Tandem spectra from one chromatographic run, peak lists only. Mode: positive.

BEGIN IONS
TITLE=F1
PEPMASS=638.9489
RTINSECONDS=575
283.2651 23
451.2381 7
634.9091 7
635.4346 9
635.4998 6
635.9716 16
636.4370 10
636.4737 19
637.4147 7
638.9512 100
END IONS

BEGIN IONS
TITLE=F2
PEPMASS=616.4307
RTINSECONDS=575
244.9217 26
245.9409 32
246.9220 35
247.9303 35
269.9377 28
311.9538 41
393.9730 30
539.9869 41
558.0161 23
616.4387 100
END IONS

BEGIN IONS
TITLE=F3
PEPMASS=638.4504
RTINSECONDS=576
302.2121 5
350.3578 5
365.1578 5
401.2921 5
415.3053 8
569.2974 6
635.4285 21
635.9680 6
636.4232 6
638.4473 100
END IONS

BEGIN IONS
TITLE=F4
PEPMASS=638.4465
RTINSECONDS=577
263.1569 4
283.2567 6
317.1679 6
385.2296 4
634.9277 5
635.4232 6
635.5181 5
635.9582 4
636.4711 10
638.4507 100
END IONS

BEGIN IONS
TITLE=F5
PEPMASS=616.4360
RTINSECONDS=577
125.9889 21
182.9688 19
227.9220 19
245.9385 17
246.9227 26
269.9392 19
274.9317 19
413.9785 21
540.0081 28
616.4364 100
END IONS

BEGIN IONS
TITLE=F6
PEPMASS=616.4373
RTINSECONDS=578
212.9131 17
228.9096 15
246.9175 21
287.9463 21
331.9568 15
393.9716 34
475.9893 19
477.9805 16
540.0073 47
616.4356 100
END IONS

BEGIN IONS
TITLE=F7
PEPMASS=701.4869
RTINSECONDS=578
99.0783 9
173.1106 8
300.8719 13
442.9591 9
467.3290 9
680.4567 8
684.0947 9
698.0102 13
698.5320 10
701.4844 100
END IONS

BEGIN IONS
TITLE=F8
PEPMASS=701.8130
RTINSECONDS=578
103.0760 15
117.0897 14
137.1048 14
233.1746 22
278.0491 12
698.5055 13
699.2983 12
699.5182 20
699.5724 21
701.8116 100
END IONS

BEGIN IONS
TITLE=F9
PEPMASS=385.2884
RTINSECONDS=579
115.9628 3
145.0983 3
164.0784 4
338.3462 3
363.8130 3
370.1625 3
373.1903 4
383.2033 7
383.2776 19
385.2931 100
END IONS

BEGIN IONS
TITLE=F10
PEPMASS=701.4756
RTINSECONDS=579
108.0836 11
175.1366 23
312.0192 10
381.0952 11
557.8986 9
607.4025 9
637.7446 12
698.5473 13
698.9912 11
701.4733 100
END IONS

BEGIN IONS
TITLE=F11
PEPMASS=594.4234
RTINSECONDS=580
326.9422 10
355.2726 12
403.0466 11
439.2178 11
458.1129 10
591.4150 11
591.5938 17
592.4168 15
592.5915 10
594.4279 100
END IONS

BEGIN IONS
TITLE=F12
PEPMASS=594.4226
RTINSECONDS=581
133.9783 6
227.0675 8
283.2753 7
309.2518 7
310.3152 8
539.2678 7
541.3420 7
591.4084 18
591.5933 7
594.4214 100
END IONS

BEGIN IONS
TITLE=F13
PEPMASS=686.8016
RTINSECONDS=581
108.0862 10
117.0924 17
260.1783 10
403.2422 28
404.2381 11
408.2729 11
668.1470 10
683.1232 10
683.5298 15
686.7975 100
END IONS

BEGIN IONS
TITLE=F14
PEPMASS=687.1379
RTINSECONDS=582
166.1244 15
190.9034 13
215.1495 15
302.2160 12
389.2598 16
683.9748 13
684.4656 28
685.4420 38
685.5472 26
687.1375 100
END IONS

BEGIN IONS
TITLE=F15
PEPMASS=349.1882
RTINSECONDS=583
151.0942 11
154.9328 5
213.9670 5
249.1099 3
251.1386 3
278.0105 4
289.1826 4
291.1531 4
347.1475 3
349.1840 100
END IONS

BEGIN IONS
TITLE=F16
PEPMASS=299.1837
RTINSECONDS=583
80.9457 8
133.1016 9
151.1082 6
155.1037 6
243.1223 6
253.1905 13
258.1241 5
258.1497 5
297.2471 9
299.1833 100
END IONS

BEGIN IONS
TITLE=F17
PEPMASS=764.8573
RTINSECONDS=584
175.1310 36
208.9102 20
288.9497 23
291.8534 25
397.2927 26
398.3034 24
686.7745 20
761.0161 20
762.5698 22
764.8499 100
END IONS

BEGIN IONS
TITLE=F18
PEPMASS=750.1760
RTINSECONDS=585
115.0781 19
133.0892 16
214.1324 16
707.9730 16
739.4738 26
743.1522 19
746.9041 16
747.5472 24
748.5204 26
750.1741 100
END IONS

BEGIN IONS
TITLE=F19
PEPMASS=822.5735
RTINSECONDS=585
330.0160 11
356.7457 11
525.8400 12
616.4478 12
735.0265 12
765.5289 20
781.9669 11
799.9112 13
818.5742 12
822.5670 100
END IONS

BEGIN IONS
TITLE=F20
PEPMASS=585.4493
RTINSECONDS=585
173.0764 6
190.9022 6
195.0942 6
219.0961 6
283.2670 11
325.9902 7
421.2951 6
495.2599 7
529.3792 9
585.4517 100
END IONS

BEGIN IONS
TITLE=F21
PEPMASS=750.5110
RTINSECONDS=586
137.1081 8
321.1241 8
384.2730 8
404.2592 8
495.3532 10
517.3500 8
585.4574 11
747.5170 12
748.5112 9
750.5104 100
END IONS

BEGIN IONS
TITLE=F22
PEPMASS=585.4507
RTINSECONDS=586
173.0757 3
181.1329 4
186.1289 5
190.9027 5
219.0539 3
248.8495 5
283.2495 4
454.9504 4
583.4602 4
585.4496 100
END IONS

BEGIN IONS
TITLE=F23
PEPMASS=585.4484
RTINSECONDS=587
220.0483 4
283.2625 4
459.8085 4
529.3906 14
548.0594 4
565.4496 4
583.4173 6
583.4755 9
583.5569 4
585.4485 100
END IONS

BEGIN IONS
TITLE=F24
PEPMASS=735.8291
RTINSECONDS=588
173.0815 15
266.1820 8
713.3773 11
732.4490 10
732.5389 12
733.0146 9
733.5145 22
733.6208 10
734.0030 22
735.8350 100
END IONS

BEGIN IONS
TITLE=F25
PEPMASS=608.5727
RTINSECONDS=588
80.9483 12
282.2780 100
283.2644 9
309.3257 10
352.3363 31
580.5831 14
590.5545 23
605.4339 16
606.5972 13
608.5691 40
END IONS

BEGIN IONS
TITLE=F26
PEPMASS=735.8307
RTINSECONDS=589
175.1339 14
315.2066 11
454.7323 10
547.8607 10
733.5193 23
733.5748 10
733.8489 14
734.0023 31
734.1812 13
735.8287 100
END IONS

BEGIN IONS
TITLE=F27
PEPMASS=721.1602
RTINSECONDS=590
175.1327 13
273.1777 13
496.3245 20
603.3987 14
679.4744 14
717.5777 18
718.9996 21
719.3987 19
719.5030 22
721.1523 100
END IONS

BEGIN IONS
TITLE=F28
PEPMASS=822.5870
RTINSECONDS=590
175.1215 78
320.1475 72
385.1808 76
529.3870 100
795.5549 72
818.7021 96
818.8938 83
819.0599 72
820.0956 74
820.5696 98
END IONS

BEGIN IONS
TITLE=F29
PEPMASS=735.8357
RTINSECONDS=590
173.0777 18
247.8420 15
389.2481 14
733.5090 25
733.5909 15
733.8405 16
733.9772 19
734.0134 20
734.1857 23
735.8359 100
END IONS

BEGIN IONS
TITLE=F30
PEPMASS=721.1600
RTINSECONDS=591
280.2641 7
628.4356 8
716.5088 10
718.5089 10
718.9999 13
719.1625 9
719.2191 7
719.5109 8
719.6293 8
721.1544 100
END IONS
